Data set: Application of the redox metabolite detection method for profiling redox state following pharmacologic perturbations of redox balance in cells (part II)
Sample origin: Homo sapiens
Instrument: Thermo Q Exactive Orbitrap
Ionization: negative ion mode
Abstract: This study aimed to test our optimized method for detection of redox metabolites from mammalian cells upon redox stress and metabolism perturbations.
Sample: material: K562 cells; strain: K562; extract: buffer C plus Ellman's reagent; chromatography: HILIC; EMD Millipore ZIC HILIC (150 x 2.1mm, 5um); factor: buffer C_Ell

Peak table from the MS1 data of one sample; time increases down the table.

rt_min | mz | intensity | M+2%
9.53 | 393.049 | 1.8e5 | -
9.53 | 277.057 | 1.7e5 | -
9.53 | 389.050 | 1.6e5 | -
9.53 | 305.066 | 1.3e5 | -
9.55 | 375.038 | 1.8e5 | -
9.55 | 639.155 | 6.2e4 | -
9.57 | 483.106 | 4.0e5 | -
9.57 | 397.131 | 2.7e5 | -
9.57 | 309.019 | 2.3e5 | -
9.57 | 313.062 | 1.7e5 | -
9.57 | 305.051 | 1.7e5 | -
9.57 | 225.099 | 1.7e5 | -
9.57 | 386.113 | 1.5e5 | -
9.57 | 550.117 | 1.5e5 | -
9.57 | 389.004 | 1.5e5 | -
9.57 | 408.004 | 1.4e5 | -
9.57 | 391.033 | 1.4e5 | -
9.57 | 412.063 | 1.2e5 | -
9.57 | 533.114 | 1.2e5 | -
9.57 | 312.172 | 1.2e5 | -
9.57 | 321.001 | 9.6e4 | -
9.57 | 458.903 | 9.5e4 | -
9.57 | 262.019 | 8.7e4 | -
9.59 | 341.052 | 9.2e5 | -
9.59 | 293.176 | 1.9e5 | -
9.59 | 556.107 | 9.9e4 | -
9.60 | 138.020 | 6.1e5 | -
9.60 | 175.086 | 4.4e5 | -
9.60 | 690.174 | 3.3e5 | 5
9.60 | 573.148 | 3.1e5 | -
9.60 | 119.035 | 2.9e5 | -
9.60 | 349.042 | 2.0e5 | -
9.60 | 251.052 | 1.7e5 | -
9.60 | 90.971 | 1.3e5 | -
9.60 | 339.201 | 1.1e5 | -
9.60 | 364.991 | 8.9e4 | -
9.60 | 289.029 | 8.6e4 | -
9.60 | 223.028 | 8.5e4 | -
9.60 | 239.140 | 8.2e4 | -
9.60 | 382.101 | 7.5e4 | -
9.60 | 283.098 | 7.4e4 | -
9.60 | 623.728 | 6.8e4 | -
9.64 | 717.193 | 8.3e5 | -
9.64 | 154.062 | 7.1e5 | -
9.64 | 257.091 | 4.6e5 | -
9.64 | 130.087 | 4.4e5 | -
9.64 | 287.102 | 3.4e5 | -
9.64 | 161.009 | 3.2e5 | -
9.64 | 233.155 | 2.2e5 | -
9.64 | 170.010 | 2.1e5 | -
9.64 | 220.033 | 2.0e5 | -
9.64 | 113.036 | 1.9e5 | -
9.64 | 88.004 | 1.9e5 | -
9.64 | 239.060 | 1.2e5 | -
9.64 | 328.128 | 1.2e5 | -
9.64 | 244.046 | 1.1e5 | -
9.64 | 489.118 | 9.4e4 | -
9.64 | 321.047 | 9.1e4 | -
9.64 | 312.086 | 9.0e4 | -
9.64 | 295.885 | 9.0e4 | -
9.64 | 314.112 | 8.9e4 | -
9.64 | 265.020 | 8.8e4 | -
9.64 | 229.060 | 8.7e4 | -
9.64 | 341.073 | 8.6e4 | -
9.64 | 294.052 | 8.3e4 | -
9.64 | 366.069 | 7.8e4 | -
9.64 | 226.018 | 7.2e4 | -
9.64 | 296.083 | 6.3e4 | -
9.66 | 397.116 | 6.5e5 | -
9.66 | 307.074 | 3.6e5 | -
9.66 | 306.051 | 1.6e5 | -
9.66 | 229.959 | 1.5e5 | -
9.68 | 95.962 | 9.7e5 | -
9.68 | 548.191 | 9.5e5 | -
9.68 | 365.126 | 6.4e5 | -
9.68 | 218.036 | 5.7e5 | -
9.68 | 167.035 | 4.7e5 | -
9.68 | 226.049 | 4.2e5 | -
9.68 | 900.260 | 3.4e5 | -
9.68 | 724.227 | 3.2e5 | -
9.68 | 98.974 | 2.8e5 | -
9.68 | 200.070 | 2.7e5 | -
9.68 | 196.073 | 2.3e5 | -
9.68 | 185.969 | 1.9e5 | -
9.68 | 338.073 | 1.2e5 | -
9.68 | 449.108 | 9.6e4 | -
9.68 | 536.030 | 8.9e4 | -
9.68 | 277.145 | 8.8e4 | -
9.68 | 667.216 | 8.0e4 | -
9.68 | 512.179 | 7.7e4 | -
9.68 | 309.047 | 7.0e4 | -
9.68 | 317.114 | 6.5e4 | -
9.69 | 337.094 | 4.1e5 | -
9.69 | 445.092 | 1.4e5 | -
9.71 | 174.035 | 9.1e5 | -
9.71 | 695.248 | 7.4e5 | 3
9.71 | 688.214 | 5.5e5 | 4
9.71 | 152.060 | 5.1e5 | -
9.71 | 505.145 | 4.5e5 | -
9.71 | 123.993 | 3.8e5 | -
